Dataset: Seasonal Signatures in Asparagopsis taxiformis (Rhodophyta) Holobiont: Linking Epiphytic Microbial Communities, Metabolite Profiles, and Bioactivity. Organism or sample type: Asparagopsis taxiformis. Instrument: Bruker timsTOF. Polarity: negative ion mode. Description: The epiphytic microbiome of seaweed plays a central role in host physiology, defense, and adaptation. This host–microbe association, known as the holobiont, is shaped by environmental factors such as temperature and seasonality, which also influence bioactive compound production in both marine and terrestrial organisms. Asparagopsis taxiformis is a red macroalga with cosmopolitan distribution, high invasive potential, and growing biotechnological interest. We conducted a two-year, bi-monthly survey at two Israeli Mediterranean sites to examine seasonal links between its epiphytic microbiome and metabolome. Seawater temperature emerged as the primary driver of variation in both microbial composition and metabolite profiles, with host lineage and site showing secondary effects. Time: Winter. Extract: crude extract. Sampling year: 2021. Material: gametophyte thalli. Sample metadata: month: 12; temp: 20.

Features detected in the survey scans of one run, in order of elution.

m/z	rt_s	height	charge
136.8918	686	5.8e3	-
363.3275	686	2.3e3	-
787.5494	687	2.3e3	-
461.3632	692	4.6e3	-
720.2943	692	2.7e3	-
973.5654	693	4.8e3	1
161.1003	696	1.4e3	-
154.9474	698	3.2e3	-
176.9493	698	2.3e3	-
237.9157	700	3.9e3	-
376.8562	701	3.6e3	-
378.8523	701	2.9e3	-
100.9678	701	2.1e3	-
374.8600	701	1.8e3	-
234.9211	701	1.3e3	-
318.8848	702	4.7e3	-
200.8930	702	4.4e3	-
240.9082	702	3.5e3	-
198.8974	702	3.1e3	-
239.9115	702	2.2e3	-
298.8790	702	2.1e3	-
320.8803	702	2.0e3	-
300.8745	702	1.5e3	-
277.8748	703	2.2e3	-
416.8144	703	1.6e3	-
178.9450	704	3.7e3	-
180.9407	704	2.7e3	-
278.8712	704	2.2e3	-
316.8893	704	2.0e3	-
135.8947	705	2.0e3	-
382.8402	705	1.9e3	-
314.8930	705	1.5e3	-
384.8346	705	1.4e3	-
158.9386	706	2.1e3	-
136.8917	707	5.8e3	-
196.9026	709	3.1e3	-
188.9054	709	2.1e3	-
380.7144	709	1.3e3	-
274.8796	710	1.4e3	-
134.9733	711	1.9e3	-
